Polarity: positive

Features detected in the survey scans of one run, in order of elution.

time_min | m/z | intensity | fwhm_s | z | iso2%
2.59 | 583.279 | 1.2e4 | 2 | 2 | -
2.59 | 471.595 | 8.7e3 | 3 | 3 | -
2.60 | 246.170 | 1.7e4 | 2 | - | -
2.60 | 144.102 | 1.3e4 | 2 | - | -
2.60 | 269.079 | 1.3e4 | 2 | - | -
2.60 | 212.089 | 1.1e4 | 2 | - | -
2.60 | 135.045 | 7.8e3 | 2 | - | -
2.60 | 287.090 | 6.9e3 | 2 | - | -
2.60 | 709.937 | 1.0e4 | 2 | - | -
2.60 | 792.083 | 7.6e3 | 3 | - | -
2.60 | 792.244 | 7.1e3 | 2 | - | -
2.60 | 660.776 | 6.2e3 | 2 | - | -
2.60 | 678.924 | 6.1e3 | 3 | - | -
2.60 | 660.918 | 5.7e3 | 2 | - | -
2.60 | 770.735 | 5.5e3 | 2 | 2 | -
2.60 | 792.418 | 5.1e3 | 3 | - | -
2.61 | 547.176 | 1.1e4 | 2 | - | -
2.61 | 710.080 | 9.0e3 | 2 | - | -
2.61 | 679.067 | 8.9e3 | 2 | - | -
2.61 | 679.212 | 8.2e3 | 3 | - | -
2.61 | 792.072 | 7.6e3 | 3 | - | -
2.61 | 710.223 | 6.9e3 | 2 | - | -
2.61 | 828.090 | 6.8e3 | 2 | 2 | -
2.61 | 679.354 | 5.9e3 | 3 | - | -
2.61 | 710.365 | 5.6e3 | 2 | - | -
2.61 | 652.807 | 3.3e4 | 2 | 2 | -
2.61 | 448.189 | 9.1e3 | 2 | 3 | -
2.62 | 605.330 | 6.3e3 | 2 | 2 | -
2.62 | 442.591 | 2.5e4 | 2 | 3 | -
2.62 | 663.382 | 6.0e3 | 2 | - | -
2.62 | 403.892 | 5.7e3 | 2 | - | -
2.63 | 383.896 | 9.1e3 | 2 | 3 | -
2.63 | 575.337 | 5.8e3 | 2 | 2 | -
2.63 | 455.238 | 5.4e3 | 3 | 3 | -
2.63 | 477.239 | 5.5e3 | 1 | - | -
2.64 | 320.124 | 1.3e4 | 2 | 1 | -
2.64 | 239.966 | 5.9e3 | 4 | - | -
2.65 | 273.955 | 6.2e3 | 15 | - | -
2.66 | 393.208 | 3.5e4 | 2 | 1 | -
2.66 | 388.253 | 2.5e4 | 2 | 1 | -
2.66 | 371.225 | 1.4e4 | 2 | 1 | -
2.67 | 695.989 | 6.7e3 | 2 | 3 | -
2.69 | 272.186 | 1.8e4 | 2 | 1 | -
2.69 | 377.145 | 1.6e4 | 2 | - | -
2.69 | 417.450 | 1.5e4 | 2 | 2 | -
2.69 | 417.702 | 1.2e4 | 2 | - | -
2.69 | 814.919 | 8.8e3 | 2 | 2 | -
2.69 | 556.262 | 8.8e3 | 2 | 3 | -
2.69 | 215.125 | 8.4e3 | 3 | - | -
2.69 | 399.126 | 7.7e3 | 2 | - | -
2.69 | 409.725 | 6.4e3 | 2 | 2 | -
2.69 | 409.216 | 5.1e3 | 2 | - | -
2.69 | 537.609 | 5.2e3 | 2 | - | -
2.70 | 541.286 | 1.5e4 | 2 | 2 | -
2.70 | 147.091 | 1.2e4 | 3 | 1 | -
2.70 | 330.202 | 5.2e3 | 3 | - | -
2.71 | 437.865 | 8.6e3 | 2 | 3 | -
2.71 | 758.981 | 5.3e3 | 2 | - | -
2.71 | 346.198 | 7.6e3 | 2 | 1 | -
2.71 | 118.065 | 5.3e3 | 3 | - | -
2.72 | 524.607 | 6.6e3 | 3 | 3 | -
2.72 | 118.122 | 5.3e3 | 8 | - | -
2.73 | 578.804 | 7.6e3 | 2 | 2 | -
2.74 | 255.945 | 1.2e4 | 25 | - | -
2.74 | 394.875 | 8.6e3 | 2 | 3 | -
2.74 | 413.882 | 1.8e4 | 2 | 3 | -
2.74 | 447.567 | 1.0e4 | 2 | 3 | -
2.74 | 620.317 | 6.0e3 | 2 | 2 | -
2.75 | 112.978 | 1.3e4 | 103 | - | -
2.75 | 432.279 | 3.4e4 | 2 | 1 | -
2.75 | 437.235 | 2.8e4 | 2 | - | -
2.75 | 300.199 | 2.1e4 | 2 | 2 | -
2.75 | 415.253 | 1.0e4 | 2 | - | -
2.76 | 599.389 | 4.7e4 | 2 | 1 | 6
2.76 | 525.866 | 1.3e4 | 2 | - | -
2.76 | 526.068 | 1.2e4 | 2 | - | -
2.76 | 525.666 | 1.1e4 | 2 | - | -
2.76 | 657.079 | 8.5e3 | 2 | 2 | -
2.76 | 526.269 | 6.8e3 | 2 | - | -
2.77 | 343.128 | 9.0e3 | 2 | 1 | -
2.77 | 656.828 | 6.3e3 | 2 | 2 | -
2.77 | 218.151 | 6.3e3 | 59 | - | -
2.77 | 356.684 | 5.6e3 | 2 | 2 | -
2.78 | 544.627 | 1.7e4 | 2 | 3 | -
2.78 | 397.228 | 1.3e4 | 2 | 1 | -
2.78 | 397.724 | 5.9e3 | 2 | - | -
2.78 | 495.767 | 5.9e3 | 2 | - | -
2.78 | 327.073 | 5.6e3 | 2 | - | -
2.79 | 248.223 | 1.7e4 | 3 | - | -
2.79 | 442.926 | 1.2e4 | 2 | 3 | -
2.79 | 441.789 | 8.2e3 | 2 | - | -
2.79 | 882.565 | 6.4e3 | 2 | 1 | -
2.79 | 663.883 | 5.3e3 | 2 | 2 | -
2.79 | 294.863 | 5.1e3 | 2 | 3 | -
2.79 | 328.223 | 1.7e4 | 2 | 1 | -
2.79 | 420.762 | 8.3e3 | 3 | 2 | -
2.80 | 447.599 | 6.1e3 | 2 | 3 | -
2.81 | 243.133 | 9.9e3 | 2 | - | -
2.81 | 239.966 | 6.0e3 | 4 | - | -
2.82 | 434.232 | 4.2e4 | 2 | - | -
2.82 | 429.732 | 2.1e4 | 3 | - | -
2.82 | 469.258 | 1.6e4 | 2 | 2 | -
2.82 | 443.470 | 1.3e4 | 2 | 2 | -
2.82 | 585.632 | 8.9e3 | 2 | 3 | -
2.82 | 434.733 | 7.5e3 | 3 | - | -
2.82 | 593.315 | 6.2e3 | 2 | 2 | -
2.82 | 519.780 | 5.5e3 | 3 | - | -
2.82 | 433.982 | 4.1e4 | 2 | 2 | -
2.82 | 429.479 | 2.0e4 | 2 | 2 | -
2.82 | 590.954 | 1.5e4 | 2 | 3 | -
2.82 | 443.720 | 1.3e4 | 2 | - | -
2.82 | 866.951 | 9.3e3 | 2 | 2 | -
2.82 | 398.702 | 6.1e3 | 3 | - | -
2.83 | 521.782 | 1.4e4 | 2 | 2 | -
2.83 | 481.261 | 1.9e4 | 2 | 1 | -
2.84 | 476.305 | 2.5e4 | 2 | 1 | -
2.84 | 315.169 | 7.8e3 | 2 | - | -
2.84 | 235.181 | 1.6e4 | 1 | - | -
2.85 | 307.482 | 1.9e4 | 3 | 2 | -
2.85 | 431.998 | 9.0e3 | 2 | 1 | -
2.85 | 451.739 | 5.4e3 | 2 | 2 | -
2.86 | 502.323 | 5.5e3 | 1 | - | -
2.87 | 565.601 | 1.6e4 | 2 | 3 | -
2.87 | 879.267 | 6.2e3 | 3 | - | -
2.87 | 879.120 | 5.3e3 | 3 | - | -
2.87 | 402.688 | 1.4e4 | 2 | - | -
2.87 | 469.750 | 1.2e4 | 3 | - | -
2.87 | 785.394 | 1.2e4 | 2 | 2 | -
2.87 | 469.500 | 1.1e4 | 3 | 2 | -
2.87 | 536.580 | 1.1e4 | 2 | 3 | -
2.87 | 501.603 | 7.8e3 | 2 | 3 | -
2.88 | 520.803 | 5.6e4 | 2 | 2 | -
2.88 | 393.954 | 1.8e4 | 2 | - | -
2.88 | 474.911 | 1.3e4 | 2 | 3 | -
2.88 | 402.940 | 1.2e4 | 2 | - | -
2.88 | 469.754 | 9.8e3 | 3 | - | -
2.88 | 360.187 | 6.2e3 | 2 | 3 | -
2.88 | 403.195 | 5.6e3 | 3 | - | -
2.89 | 577.554 | 9.6e3 | 2 | 2 | -
2.89 | 577.301 | 6.7e3 | 2 | 2 | -
2.89 | 374.227 | 5.7e3 | 2 | - | -
2.90 | 462.741 | 6.6e3 | 2 | 2 | -
2.91 | 520.332 | 2.0e4 | 2 | - | -
2.91 | 525.285 | 1.2e4 | 2 | - | -
2.92 | 583.796 | 1.0e4 | 3 | 1 | -
2.93 | 572.814 | 2.8e4 | 2 | 2 | -
2.93 | 471.260 | 2.3e4 | 2 | - | -
2.93 | 471.009 | 2.0e4 | 3 | 2 | -
2.93 | 394.861 | 1.3e4 | 2 | 3 | -
2.93 | 591.786 | 1.1e4 | 2 | 2 | -
2.93 | 583.802 | 1.0e4 | 3 | 1 | -
2.93 | 627.671 | 8.9e3 | 3 | 3 | -
2.93 | 630.356 | 6.7e3 | 2 | 2 | -
2.93 | 471.761 | 6.5e3 | 2 | - | -
2.93 | 564.320 | 1.5e4 | 2 | 2 | -
2.93 | 483.759 | 8.0e3 | 2 | 2 | -
2.93 | 627.679 | 7.6e3 | 3 | 3 | -
2.93 | 239.966 | 6.8e3 | 4 | - | -
2.94 | 532.619 | 2.6e4 | 2 | 3 | -
2.94 | 255.945 | 1.1e4 | 2 | - | -
2.95 | 599.846 | 1.6e4 | 2 | 2 | -
2.95 | 400.241 | 1.6e4 | 2 | 3 | -
2.95 | 514.802 | 6.9e3 | 2 | 2 | -
2.95 | 362.208 | 5.1e3 | 2 | 1 | -
2.95 | 448.213 | 4.5e4 | 2 | 3 | -
2.95 | 671.812 | 1.1e4 | 2 | 2 | -
2.95 | 610.844 | 8.2e3 | 2 | 2 | -
2.95 | 460.858 | 7.0e3 | 3 | - | -
2.95 | 571.329 | 6.9e3 | 2 | 2 | -
2.96 | 654.566 | 5.7e3 | 3 | 2 | -
2.96 | 654.316 | 5.6e3 | 2 | 2 | -
2.97 | 255.942 | 1.1e4 | 9 | - | -
2.97 | 441.508 | 7.4e3 | 2 | 2 | -
2.97 | 441.759 | 7.3e3 | 2 | - | -
2.97 | 588.342 | 5.7e3 | 2 | 1 | -
2.97 | 564.358 | 1.6e4 | 2 | 1 | -
2.97 | 569.313 | 8.6e3 | 2 | - | -
2.98 | 360.240 | 9.4e3 | 2 | 1 | -
2.98 | 612.334 | 8.9e3 | 2 | - | -
2.98 | 374.231 | 8.9e3 | 2 | - | -
3.00 | 437.251 | 9.6e3 | 3 | 2 | -
3.00 | 183.184 | 2.7e4 | 2 | 1 | -
3.00 | 436.752 | 1.0e4 | 2 | 1 | -
3.01 | 272.933 | 7.7e3 | 28 | - | -
3.02 | 198.940 | 1.6e4 | 2 | - | -
3.02 | 336.195 | 1.4e4 | 1 | - | -
3.02 | 188.919 | 1.2e4 | 1 | - | -
3.02 | 231.908 | 1.1e4 | 41 | - | -
3.02 | 318.878 | 1.1e4 | 1 | - | -
3.02 | 273.955 | 1.0e4 | 13 | - | -
3.02 | 280.098 | 8.1e3 | 1 | - | -
3.02 | 77.039 | 7.6e3 | 3 | - | -
3.02 | 120.080 | 7.3e3 | 1 | - | -
3.03 | 179.064 | 1.5e4 | 2 | 1 | -
3.03 | 608.384 | 1.1e4 | 2 | - | -
3.03 | 613.335 | 5.7e3 | 2 | - | -
3.04 | 283.096 | 1.8e4 | 2 | - | -
3.04 | 226.105 | 1.4e4 | 3 | - | -
3.04 | 142.053 | 1.3e4 | 2 | - | -
3.04 | 151.058 | 1.2e4 | 3 | 2 | -
3.04 | 204.123 | 8.4e3 | 2 | - | -
3.04 | 547.770 | 5.3e3 | 2 | 2 | -
3.04 | 186.112 | 1.2e4 | 2 | - | -
3.04 | 301.107 | 7.6e3 | 3 | - | -
3.05 | 646.842 | 7.7e3 | 2 | - | -
3.06 | 520.266 | 9.8e3 | 2 | 3 | -
3.06 | 360.212 | 7.2e3 | 2 | 1 | -
3.07 | 515.419 | 4.7e4 | 2 | 1 | 5
3.07 | 539.793 | 5.7e3 | 2 | 2 | -
3.08 | 690.346 | 5.4e3 | 2 | - | -
3.08 | 481.235 | 1.5e4 | 2 | 3 | -
3.08 | 491.941 | 7.1e3 | 1 | - | -
3.09 | 556.990 | 1.7e4 | 2 | 3 | -
3.09 | 627.327 | 6.9e3 | 2 | 3 | -
3.09 | 336.166 | 3.8e4 | 2 | 1 | -
3.09 | 652.408 | 8.1e3 | 2 | - | -
3.10 | 539.289 | 5.2e3 | 3 | - | -
3.10 | 423.572 | 7.6e3 | 2 | 3 | -
3.11 | 505.592 | 5.5e3 | 2 | - | -
3.11 | 590.819 | 5.4e3 | 2 | 2 | -
3.11 | 243.206 | 1.4e4 | 2 | - | -
3.11 | 726.337 | 9.5e3 | 2 | 2 | -
3.12 | 651.326 | 6.2e3 | 2 | 3 | -
3.12 | 470.761 | 2.0e4 | 2 | 2 | -
3.12 | 556.325 | 5.9e3 | 2 | 3 | -
3.13 | 141.958 | 7.4e3 | 59 | - | -
3.14 | 273.166 | 1.4e4 | 3 | 1 | -
3.14 | 713.420 | 9.0e3 | 2 | - | -
3.15 | 229.142 | 1.8e4 | 5 | 1 | -
3.15 | 713.684 | 7.4e3 | 2 | 3 | -
3.15 | 559.345 | 2.2e4 | 2 | 1 | 5
3.15 | 217.107 | 7.9e3 | 3 | - | -
3.15 | 260.185 | 6.8e3 | 1 | - | -
3.15 | 299.150 | 6.1e3 | 2 | 2 | -
3.16 | 239.088 | 3.5e4 | 3 | - | -
3.16 | 520.773 | 8.2e3 | 3 | 2 | -
3.16 | 694.026 | 5.3e3 | 2 | 3 | -
3.16 | 521.022 | 8.2e3 | 2 | 2 | -
3.17 | 182.435 | 4.5e4 | 2 | - | -
3.17 | 184.003 | 1.4e4 | 104 | - | -
3.17 | 220.096 | 5.4e3 | 2 | - | -
3.18 | 241.105 | 1.3e4 | 2 | - | -
3.19 | 477.306 | 9.6e3 | 3 | 2 | -
3.19 | 138.531 | 8.2e3 | 3 | - | -
3.19 | 521.805 | 5.2e3 | 2 | 2 | -
3.19 | 120.081 | 2.0e4 | 2 | 1 | -
3.19 | 192.103 | 1.7e4 | 2 | 1 | -
3.19 | 238.109 | 1.4e4 | 2 | - | -
3.19 | 147.537 | 1.1e4 | 3 | - | -
3.19 | 159.045 | 1.0e4 | 2 | - | -
3.19 | 260.090 | 8.8e3 | 2 | - | -
3.19 | 317.082 | 7.7e3 | 2 | - | -
3.21 | 430.243 | 5.7e4 | 2 | 1 | -
3.22 | 619.342 | 5.8e3 | 2 | - | -
3.23 | 689.900 | 6.9e3 | 2 | 2 | -
3.23 | 576.324 | 6.2e3 | 2 | 2 | -
3.25 | 232.169 | 3.5e4 | 2 | 1 | -
3.25 | 174.128 | 2.2e4 | 2 | 1 | -
3.26 | 622.349 | 3.9e4 | 2 | 2 | -
3.26 | 427.885 | 1.5e4 | 2 | 3 | -
3.26 | 633.341 | 1.3e4 | 3 | 2 | -
3.26 | 641.818 | 8.6e3 | 3 | 2 | -
3.27 | 374.259 | 3.8e4 | 2 | 1 | -
3.27 | 259.203 | 2.0e4 | 2 | 1 | -
3.27 | 633.336 | 1.1e4 | 3 | 2 | -
3.27 | 203.063 | 1.0e4 | 4 | 1 | -
3.28 | 553.782 | 1.6e4 | 3 | - | -
3.28 | 553.530 | 1.4e4 | 3 | 2 | -
3.28 | 737.700 | 8.5e3 | 2 | 3 | -
3.30 | 299.108 | 2.4e4 | 2 | - | -
3.30 | 471.940 | 6.8e3 | 2 | 3 | -
3.31 | 406.652 | 1.4e4 | 2 | 2 | -
3.31 | 819.050 | 3.9e4 | 2 | - | -
3.31 | 819.348 | 2.2e4 | 4 | - | -
3.31 | 910.275 | 1.6e4 | 4 | - | -
3.31 | 822.940 | 5.3e3 | 2 | - | -
3.32 | 744.867 | 3.8e4 | 3 | - | -
3.32 | 909.940 | 2.8e4 | 3 | - | -
3.32 | 910.052 | 2.6e4 | 4 | - | -
3.32 | 909.829 | 2.4e4 | 3 | 3 | -
3.32 | 910.385 | 9.9e3 | 3 | - | -
3.32 | 823.044 | 5.7e3 | 3 | - | -
3.32 | 744.679 | 3.9e4 | 4 | - | -
3.32 | 819.248 | 3.4e4 | 2 | - | -
3.32 | 682.708 | 2.0e4 | 2 | - | -
3.32 | 819.647 | 5.7e3 | 3 | - | -
3.32 | 914.155 | 5.3e3 | 3 | - | -
3.33 | 247.086 | 2.4e4 | 3 | - | -
3.33 | 769.155 | 1.2e4 | 5 | - | -
3.34 | 705.391 | 6.2e3 | 3 | - | -
3.35 | 240.150 | 1.8e4 | 2 | - | -
3.35 | 705.222 | 1.0e4 | 2 | - | -
3.35 | 467.303 | 5.9e3 | 2 | - | -
3.35 | 705.476 | 5.2e3 | 4 | - | -
3.36 | 845.968 | 1.1e4 | 3 | - | -
3.36 | 846.170 | 8.9e3 | 5 | - | -
3.36 | 940.071 | 8.4e3 | 6 | - | -
3.36 | 846.270 | 8.3e3 | 3 | - | -
3.36 | 939.840 | 6.4e3 | 3 | 3 | -
3.36 | 769.424 | 8.4e3 | 4 | - | -
3.37 | 594.547 | 1.3e4 | 2 | - | -
3.37 | 846.068 | 9.7e3 | 2 | - | -
3.37 | 594.296 | 9.0e3 | 3 | 2 | -
3.37 | 939.959 | 7.7e3 | 6 | - | -
3.37 | 272.936 | 6.9e3 | 2 | - | -
3.37 | 942.394 | 6.6e3 | 2 | 2 | -
3.37 | 459.259 | 6.2e3 | 2 | 1 | -
3.37 | 459.254 | 6.0e3 | 4 | 1 | -
3.38 | 709.151 | 8.7e3 | 2 | 2 | -
3.38 | 272.933 | 7.6e3 | 9 | - | -
3.38 | 489.316 | 6.8e3 | 2 | 2 | -
3.38 | 708.905 | 5.8e3 | 2 | 2 | -
3.39 | 726.917 | 4.1e4 | 2 | 2 | -
3.39 | 726.663 | 2.6e4 | 2 | 2 | -
3.39 | 589.525 | 9.4e3 | 2 | - | -
3.39 | 922.948 | 8.3e3 | 3 | - | -
3.39 | 589.121 | 7.5e3 | 2 | - | -
3.39 | 736.148 | 6.9e3 | 2 | 2 | -
3.39 | 589.724 | 5.8e3 | 2 | - | -
3.39 | 968.542 | 5.6e3 | 2 | 3 | -
3.39 | 830.355 | 2.9e4 | 4 | - | -
3.39 | 755.054 | 2.7e4 | 3 | - | -
3.39 | 830.559 | 2.4e4 | 3 | - | -
3.39 | 922.504 | 2.1e4 | 3 | - | -
3.39 | 922.616 | 2.0e4 | 3 | - | -
3.39 | 830.659 | 1.9e4 | 3 | - | -
3.39 | 922.393 | 1.6e4 | 3 | 3 | -
3.39 | 736.402 | 1.1e4 | 2 | 2 | -
3.39 | 589.321 | 1.0e4 | 2 | - | -
3.40 | 830.458 | 2.7e4 | 3 | - | -
3.40 | 922.836 | 1.3e4 | 3 | - | -
3.40 | 733.915 | 1.2e4 | 2 | 2 | -
3.40 | 830.757 | 1.1e4 | 3 | - | -
3.40 | 830.861 | 7.2e3 | 2 | - | -
3.40 | 733.665 | 7.2e3 | 2 | 2 | -
3.41 | 922.846 | 1.3e4 | 3 | - | -
3.41 | 603.535 | 8.1e3 | 2 | - | -
3.41 | 584.350 | 7.1e3 | 2 | 3 | -
3.41 | 753.910 | 5.1e3 | 2 | 2 | -
3.41 | 744.677 | 3.3e4 | 2 | - | -
3.41 | 744.923 | 2.7e4 | 2 | - | -
3.41 | 744.421 | 1.6e4 | 2 | 1 | -
3.41 | 745.177 | 1.4e4 | 2 | - | -
3.41 | 754.159 | 8.5e3 | 2 | - | -
3.41 | 603.730 | 7.9e3 | 3 | - | -
3.41 | 603.328 | 6.2e3 | 1 | - | -
3.42 | 511.326 | 7.8e3 | 2 | 2 | -
3.42 | 654.342 | 5.3e3 | 2 | 1 | -
3.42 | 751.672 | 6.1e3 | 2 | - | -
3.43 | 203.064 | 1.4e4 | 2 | 1 | -
3.43 | 388.192 | 5.5e3 | 2 | 2 | -
3.43 | 805.185 | 1.2e4 | 2 | - | -
3.43 | 805.588 | 1.1e4 | 2 | - | -
3.43 | 805.784 | 7.6e3 | 2 | - | -
3.44 | 805.386 | 1.4e4 | 2 | - | -
3.45 | 533.340 | 8.4e3 | 2 | 2 | -
3.45 | 535.815 | 5.4e3 | 2 | - | -
3.45 | 231.907 | 6.0e3 | 3 | - | -
3.45 | 237.002 | 5.1e3 | 4 | - | -
3.47 | 563.117 | 1.4e4 | 2 | - | -
3.47 | 563.317 | 1.2e4 | 3 | - | -
3.47 | 469.435 | 1.1e4 | 2 | 3 | -
3.47 | 555.352 | 1.0e4 | 2 | 2 | -
3.47 | 562.917 | 1.0e4 | 2 | - | -
3.47 | 769.436 | 8.6e3 | 3 | - | -
3.47 | 703.644 | 8.2e3 | 2 | - | -
3.47 | 563.521 | 7.8e3 | 2 | - | -
3.47 | 703.393 | 6.0e3 | 2 | 2 | -
3.47 | 648.737 | 5.3e3 | 2 | - | -
3.48 | 229.139 | 7.8e3 | 4 | - | -
3.48 | 769.693 | 7.0e3 | 2 | - | -
3.48 | 469.266 | 6.6e3 | 2 | 3 | -
3.48 | 304.249 | 8.6e3 | 2 | 1 | -
3.49 | 123.040 | 1.2e4 | 104 | - | -
3.49 | 236.999 | 5.5e3 | 30 | - | -
3.50 | 331.210 | 8.4e3 | 4 | 1 | -
3.50 | 577.366 | 9.6e3 | 2 | 2 | -
3.51 | 272.933 | 8.4e3 | 10 | - | -
3.52 | 298.045 | 4.4e4 | 2 | - | -
3.52 | 231.910 | 8.8e3 | 2 | - | -
3.52 | 151.035 | 7.3e3 | 56 | - | -
3.52 | 273.955 | 6.4e3 | 35 | - | -
3.52 | 167.013 | 1.7e4 | 101 | - | -
3.52 | 255.945 | 1.4e4 | 53 | - | -
3.52 | 239.966 | 7.6e3 | 53 | - | -
3.53 | 599.376 | 8.4e3 | 2 | - | -
3.53 | 158.961 | 6.4e3 | 21 | - | -
3.54 | 255.101 | 1.4e4 | 2 | - | -
3.54 | 622.922 | 8.7e3 | 2 | - | -
3.54 | 623.119 | 8.5e3 | 3 | - | -
3.54 | 622.721 | 5.8e3 | 2 | - | -
3.54 | 89.071 | 8.6e3 | 2 | - | -
3.54 | 273.112 | 6.7e3 | 2 | - | -
3.54 | 171.386 | 6.1e3 | 1 | - | -
3.55 | 712.048 | 1.9e4 | 2 | 3 | -
3.55 | 231.907 | 5.9e3 | 5 | - | -
3.55 | 177.954 | 5.4e3 | 17 | - | -
3.55 | 621.393 | 8.2e3 | 2 | 2 | -
3.57 | 779.399 | 1.2e4 | 2 | 3 | -
3.57 | 594.544 | 5.7e3 | 2 | 2 | -
